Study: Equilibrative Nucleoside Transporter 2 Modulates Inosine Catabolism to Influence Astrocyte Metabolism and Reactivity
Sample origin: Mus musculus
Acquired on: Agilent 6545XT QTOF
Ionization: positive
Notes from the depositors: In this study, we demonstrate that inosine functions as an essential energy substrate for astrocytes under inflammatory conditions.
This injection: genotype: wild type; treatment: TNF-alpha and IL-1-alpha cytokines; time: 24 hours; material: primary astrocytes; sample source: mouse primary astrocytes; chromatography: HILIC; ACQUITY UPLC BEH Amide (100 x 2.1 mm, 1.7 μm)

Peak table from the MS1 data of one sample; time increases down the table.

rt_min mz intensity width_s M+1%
8.29 170.118 2.6e2 6 -
8.30 826.852 7.0e2 22 -
8.30 425.362 3.4e2 8 -
8.30 142.142 2.9e2 6 -
8.31 111.080 6.4e2 51 -
8.33 183.102 4.0e2 9 -
8.34 902.202 6.3e2 16 -
8.34 763.403 4.0e2 8 -
8.34 124.076 3.8e2 20 -
8.35 902.019 7.5e2 16 -
8.35 826.683 7.0e2 4 -
8.35 101.060 3.2e2 10 -
8.36 763.479 4.5e2 8 -
8.37 901.746 5.6e2 13 -
8.37 992.321 5.2e2 25 -
8.37 827.102 5.0e2 12 -
8.38 827.019 6.6e2 13 -
8.38 79.054 3.9e2 77 -
8.38 901.928 1.0e3 7 -
8.38 763.250 4.6e2 3 -
8.38 709.091 3.7e2 5 -
8.38 991.719 3.6e2 9 173
8.38 73.085 3.2e2 7 -
8.39 902.293 4.0e2 12 -
8.40 661.749 5.5e2 4 -
8.40 195.122 3.4e2 19 -
8.41 826.767 5.3e2 14 -
8.41 708.944 4.1e2 7 -
8.41 107.086 3.8e2 20 -
8.41 112.076 3.6e2 11 -
8.42 901.837 6.4e2 15 -
8.43 902.111 7.7e2 17 -
8.43 992.019 7.2e2 11 -
8.43 991.820 4.2e2 15 -
8.43 763.326 4.5e2 14 -
8.43 195.138 3.2e2 23 -
8.43 156.961 2.9e2 7 -
8.44 992.120 8.0e2 13 -
8.44 826.935 6.7e2 10 -
8.44 991.919 6.0e2 18 -
8.44 210.196 3.4e2 11 -
8.48 763.247 4.7e2 5 -
8.48 413.265 3.0e2 23 -
8.48 119.087 3.3e2 24 -
8.48 114.091 3.0e2 4 -
8.48 175.119 2.8e2 8 -
8.49 320.873 3.2e2 10 -
8.51 100.076 4.4e2 42 -
8.51 121.040 3.5e2 7 -
8.51 155.107 2.5e2 6 -
8.53 137.097 3.4e2 9 -
8.53 195.138 2.7e2 2 -
8.54 108.081 3.2e2 3 -
8.54 124.086 3.0e2 2 -
8.54 337.141 2.8e2 3 -
8.57 251.982 3.2e2 23 -
8.58 183.102 3.8e2 7 -
8.58 129.102 3.9e2 13 -
8.58 140.126 3.3e2 27 -
8.59 104.071 1.3e3 271 -
8.60 425.361 4.1e2 12 -
8.61 210.196 3.2e2 10 -
8.62 98.975 3.4e2 21 -
8.64 991.921 4.0e2 8 -
8.64 113.108 3.7e2 13 -
8.66 223.045 4.2e2 10 -
8.67 99.099 3.1e2 6 -
8.67 320.873 2.7e2 8 -
8.68 183.102 3.5e2 7 -
8.68 344.146 6.2e2 12 -
8.68 112.076 4.0e2 35 -
8.69 686.283 5.0e2 17 -
8.69 251.982 3.2e2 23 -
8.70 447.344 2.8e2 7 -
8.70 137.097 2.7e2 3 -
8.71 343.646 1.4e3 18 -
8.71 337.141 3.0e2 10 -
8.72 105.103 5.0e2 15 -
8.72 375.098 3.1e2 15 -
8.72 125.071 3.0e2 12 -
8.73 157.134 4.5e2 13 -
8.73 108.080 4.1e2 10 -
8.73 88.076 3.1e2 4 -
8.73 165.054 2.8e2 7 -
8.73 98.060 3.1e2 7 -
8.74 707.262 4.6e2 18 -
8.75 170.118 2.8e2 4 -
8.77 263.146 7.8e2 21 -
8.78 109.064 5.1e2 22 -
8.78 129.102 3.6e2 14 -
8.78 74.060 3.2e2 8 -
8.78 182.081 3.5e2 22 -
8.78 202.106 3.1e2 3 -
8.79 142.142 4.1e2 20 -
8.80 400.649 4.1e2 13 -
8.81 902.022 4.4e2 3 -
8.81 114.092 4.2e2 19 -
8.83 116.071 4.4e2 43 -
8.83 115.076 3.6e2 21 -
8.83 210.196 3.3e2 8 -
8.83 108.080 3.3e2 9 -
8.84 275.208 5.8e2 10 -
8.85 128.070 4.7e2 63 -
8.85 136.062 3.7e2 17 -
8.85 183.102 3.2e2 8 -
8.88 154.086 2.9e2 4 -
8.88 94.065 2.7e2 7 -
8.88 124.076 4.2e2 22 -
8.89 156.139 4.5e2 58 -
8.89 101.060 3.4e2 42 -
8.89 99.099 3.2e2 4 -
8.89 202.106 2.7e2 7 -
8.90 138.951 4.3e2 30 -
8.90 73.085 3.6e2 23 -
8.90 425.362 3.6e2 5 -
8.91 109.064 3.0e2 2 -
8.92 155.070 4.3e2 64 -
8.93 152.070 4.1e2 59 -
8.93 165.054 2.6e2 5 -
8.94 337.142 2.9e2 8 -
8.96 119.087 3.7e2 9 -
8.97 154.086 3.1e2 4 -
8.97 320.873 2.8e2 4 -
8.98 98.976 3.6e2 3 -
8.98 140.126 3.3e2 6 -
9.01 125.071 3.5e2 15 -
9.01 114.092 2.7e2 4 -
9.02 129.102 3.3e2 11 -
9.03 337.141 2.6e2 3 -
9.04 73.085 3.2e2 4 -
9.05 183.102 3.0e2 5 -
9.07 79.054 4.4e2 8 -
9.07 375.097 3.2e2 6 -
9.08 123.117 3.6e2 5 -
9.08 111.044 3.2e2 6 -
9.08 125.096 2.6e2 4 -
9.08 430.160 2.8e2 8 -
9.09 137.097 3.4e2 6 -
9.10 252.162 7.6e2 9 -
9.10 84.045 4.9e2 184 -
9.13 551.327 4.5e2 18 -
9.13 98.975 3.8e2 15 -
9.14 142.142 3.3e2 15 -
9.15 124.076 3.0e2 5 -
9.17 153.091 4.4e2 91 -
9.18 391.284 3.0e2 5 -
9.19 337.141 2.6e2 8 -
9.23 136.063 3.3e2 9 -
9.23 330.232 8.2e2 46 -
9.23 109.065 4.4e2 9 -
9.25 124.077 4.5e2 20 -
9.26 125.071 3.0e2 4 -
9.26 142.122 2.7e2 4 -
9.27 119.087 3.7e2 19 -
9.27 251.982 3.5e2 13 -
9.28 544.878 5.0e2 6 -
9.28 544.678 4.2e2 2 -
9.28 320.873 3.0e2 8 -
9.28 545.079 3.6e2 5 -
9.28 121.064 3.0e2 9 -
9.29 55.054 3.9e2 22 -
9.29 108.080 2.6e2 4 -
9.31 183.102 3.1e2 8 -
9.31 155.107 2.7e2 3 -
9.35 137.097 3.5e2 19 -
9.37 320.873 3.4e2 4 -
9.38 337.141 3.6e2 31 -
9.40 223.045 3.6e2 65 -
9.40 125.071 3.3e2 15 -
9.42 123.117 3.3e2 7 -
9.44 111.044 3.0e2 3 -
9.45 116.071 4.2e2 17 -
9.45 195.122 3.3e2 29 -
9.45 108.044 3.0e2 7 -
9.47 77.038 5.7e2 86 -
9.48 79.054 4.2e2 74 -
9.49 123.056 2.8e2 6 -
9.50 55.054 5.2e2 7 -
9.50 447.343 2.7e2 6 -
9.52 112.076 4.0e2 27 -
9.52 195.138 3.8e2 16 -
9.52 170.118 3.1e2 4 -
9.53 251.982 3.0e2 11 -
9.53 166.086 2.8e2 5 -
9.54 320.874 3.0e2 4 -
9.55 111.081 6.5e2 119 -
9.55 101.060 4.7e2 24 -
9.55 128.070 4.5e2 106 -
9.55 128.126 3.0e2 7 -
9.56 212.095 5.5e2 201 -
9.57 140.126 2.5e2 3 -
9.57 436.110 2.3e2 3 -
9.58 202.106 3.2e2 15 -
9.62 165.054 2.6e2 4 -
9.62 391.284 2.6e2 5 -
9.63 142.142 2.8e2 4 -
9.64 115.076 4.2e2 48 -
9.64 124.077 3.5e2 3 -
9.64 195.122 2.7e2 8 -
9.65 109.065 4.5e2 12 -
